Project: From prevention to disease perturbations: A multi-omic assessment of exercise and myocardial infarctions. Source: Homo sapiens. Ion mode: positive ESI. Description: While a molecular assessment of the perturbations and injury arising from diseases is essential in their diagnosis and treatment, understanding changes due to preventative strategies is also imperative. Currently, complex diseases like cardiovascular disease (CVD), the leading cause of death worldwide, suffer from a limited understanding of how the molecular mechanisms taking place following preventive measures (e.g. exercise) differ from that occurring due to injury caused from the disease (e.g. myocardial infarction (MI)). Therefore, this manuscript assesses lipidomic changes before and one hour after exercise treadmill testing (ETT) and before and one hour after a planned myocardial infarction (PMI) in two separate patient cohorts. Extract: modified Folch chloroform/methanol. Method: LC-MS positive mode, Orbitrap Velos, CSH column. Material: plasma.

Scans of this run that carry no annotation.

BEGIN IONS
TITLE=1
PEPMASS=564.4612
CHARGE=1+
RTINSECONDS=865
221.108 3
265.130 12
270.275 100
321.112 2
507.389 2
508.404 27
546.452 19
564.456 33
END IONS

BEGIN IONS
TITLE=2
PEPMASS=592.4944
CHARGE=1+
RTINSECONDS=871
265.116 3
298.274 100
299.277 3
321.165 30
382.194 6
574.431 46
575.433 5
END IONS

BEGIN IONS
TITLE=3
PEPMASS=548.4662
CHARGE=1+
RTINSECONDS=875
219.144 20
270.269 100
305.156 9
492.392 9
530.360 4
END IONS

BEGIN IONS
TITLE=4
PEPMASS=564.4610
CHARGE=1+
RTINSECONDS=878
237.151 4
265.171 11
270.281 100
507.584 14
508.416 70
509.017 2
536.497 5
546.465 29
END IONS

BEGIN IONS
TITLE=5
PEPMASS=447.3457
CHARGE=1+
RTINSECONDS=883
83.099 7
85.073 49
86.096 14
100.138 8
141.093 100
142.074 47
149.089 14
166.996 6
177.069 30
289.094 56
290.109 66
298.293 86
307.157 52
308.177 78
END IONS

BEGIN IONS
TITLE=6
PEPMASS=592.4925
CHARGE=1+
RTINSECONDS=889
265.137 2
298.331 81
299.282 2
321.223 21
382.264 3
536.487 3
574.513 33
575.524 2
592.494 100
END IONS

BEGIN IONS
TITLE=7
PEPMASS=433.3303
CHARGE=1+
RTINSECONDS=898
85.078 40
99.070 22
127.082 60
141.105 74
148.968 47
275.053 100
287.898 4
289.063 92
293.073 18
307.137 24
320.993 6
322.954 7
415.298 5
416.275 5
END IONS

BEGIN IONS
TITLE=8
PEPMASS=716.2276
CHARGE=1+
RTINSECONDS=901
149.045 9
221.084 6
223.063 13
225.043 6
237.079 59
266.999 18
281.051 30
285.009 16
299.061 12
341.017 55
355.070 100
359.028 22
371.101 6
429.088 16
END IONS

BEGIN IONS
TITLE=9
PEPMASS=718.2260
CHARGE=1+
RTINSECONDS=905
184.073 100
237.079 23
238.079 7
239.076 9
266.999 8
281.052 8
283.047 6
341.018 13
342.018 8
343.014 15
355.069 22
356.072 13
357.066 22
359.029 6
END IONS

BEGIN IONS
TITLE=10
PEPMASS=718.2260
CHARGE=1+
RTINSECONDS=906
184.061 35
355.099 16
357.087 17
371.125 11
373.138 15
429.110 49
430.122 37
431.076 83
445.105 21
446.186 14
447.177 39
653.199 10
669.012 100
683.236 68
END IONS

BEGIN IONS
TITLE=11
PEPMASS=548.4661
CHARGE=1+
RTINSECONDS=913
219.174 11
270.279 27
305.211 3
492.405 1
548.467 100
END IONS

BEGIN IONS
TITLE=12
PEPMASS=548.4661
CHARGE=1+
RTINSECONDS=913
219.153 27
270.231 100
305.119 13
492.354 10
530.376 3
END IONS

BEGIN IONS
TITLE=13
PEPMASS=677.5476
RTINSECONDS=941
125.000 2
184.073 100
185.077 28
186.077 12
END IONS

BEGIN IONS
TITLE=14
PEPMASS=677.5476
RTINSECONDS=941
184.099 100
184.969 20
186.013 4
658.552 11
659.556 5
END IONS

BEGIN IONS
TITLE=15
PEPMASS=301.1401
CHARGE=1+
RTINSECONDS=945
132.941 13
145.109 11
151.102 18
199.106 21
236.268 11
240.160 28
245.094 46
255.180 17
265.162 11
266.127 16
269.188 21
282.304 49
283.137 100
284.046 20
END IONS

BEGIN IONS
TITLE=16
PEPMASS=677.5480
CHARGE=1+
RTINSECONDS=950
125.000 2
184.073 100
185.077 26
186.077 11
END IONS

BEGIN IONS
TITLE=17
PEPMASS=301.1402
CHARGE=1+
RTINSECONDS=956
122.932 33
167.091 22
200.008 14
227.117 23
240.279 59
241.176 68
243.022 23
245.123 100
256.989 19
259.154 39
268.188 16
272.342 43
283.355 77
284.188 35
END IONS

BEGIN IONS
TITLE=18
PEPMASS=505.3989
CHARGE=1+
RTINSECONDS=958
329.374 14
420.052 15
445.414 15
447.039 9
458.283 10
459.519 11
461.289 12
469.303 14
476.510 12
486.425 14
487.445 61
496.224 10
497.029 100
497.828 20
END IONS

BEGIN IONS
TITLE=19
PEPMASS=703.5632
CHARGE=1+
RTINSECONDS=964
184.099 100
184.999 20
186.060 3
684.600 13
685.584 4
END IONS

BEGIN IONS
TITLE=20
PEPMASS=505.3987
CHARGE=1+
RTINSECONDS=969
267.271 9
386.317 6
393.250 11
412.187 8
413.696 8
421.864 7
445.334 23
447.177 8
448.968 7
483.545 9
486.360 10
487.490 100
488.379 15
497.052 90
END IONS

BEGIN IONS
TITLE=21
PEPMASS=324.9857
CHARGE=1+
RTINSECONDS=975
177.184 17
211.110 25
225.262 18
251.295 17
268.317 16
279.183 32
280.144 24
289.217 34
291.309 19
293.240 20
306.182 82
307.150 100
308.190 27
310.004 15
END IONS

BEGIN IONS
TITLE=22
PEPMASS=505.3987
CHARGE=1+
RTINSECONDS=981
271.808 7
305.096 7
436.142 7
445.339 22
447.026 10
448.680 8
461.169 8
466.557 9
469.335 11
476.142 8
486.539 16
487.369 66
488.372 19
496.861 100
END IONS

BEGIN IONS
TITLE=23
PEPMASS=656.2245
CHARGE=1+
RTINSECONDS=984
237.192 21
311.157 4
371.156 3
606.634 12
607.254 100
END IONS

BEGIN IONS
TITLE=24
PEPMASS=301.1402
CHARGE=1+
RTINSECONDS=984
160.084 18
164.996 24
239.201 13
240.219 23
241.096 21
243.186 23
245.160 100
251.168 17
256.105 22
257.213 14
259.094 28
265.036 23
283.328 69
284.147 27
END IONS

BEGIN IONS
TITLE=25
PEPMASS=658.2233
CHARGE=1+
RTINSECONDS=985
163.060 7
237.079 100
238.080 31
239.076 41
311.098 5
312.098 2
313.095 5
END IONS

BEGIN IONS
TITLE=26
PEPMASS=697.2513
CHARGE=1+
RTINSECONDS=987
142.901 5
146.981 9
192.060 5
194.769 4
222.077 4
242.225 6
262.253 31
263.255 10
309.278 6
443.234 12
464.824 6
514.458 100
638.452 32
END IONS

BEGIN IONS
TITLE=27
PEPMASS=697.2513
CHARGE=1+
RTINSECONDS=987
514.481 3
516.547 21
517.574 10
534.519 6
535.457 3
556.511 3
599.517 5
637.457 6
638.429 100
639.384 3
654.341 3
678.591 7
679.551 14
680.440 4
END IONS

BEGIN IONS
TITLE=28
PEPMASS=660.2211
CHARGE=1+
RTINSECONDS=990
163.060 7
165.057 4
237.079 85
238.080 51
239.076 100
240.077 20
241.072 12
311.097 3
312.098 3
313.096 7
END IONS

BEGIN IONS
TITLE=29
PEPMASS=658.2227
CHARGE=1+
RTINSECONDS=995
163.060 6
237.079 100
238.080 28
239.076 41
311.098 4
312.098 2
313.095 4
END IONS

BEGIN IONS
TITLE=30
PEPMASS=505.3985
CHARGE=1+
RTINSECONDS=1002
306.961 10
336.199 7
353.313 6
385.358 6
417.141 5
445.347 22
447.277 9
448.036 7
472.422 8
474.374 5
487.486 58
488.473 15
495.976 13
497.084 100
END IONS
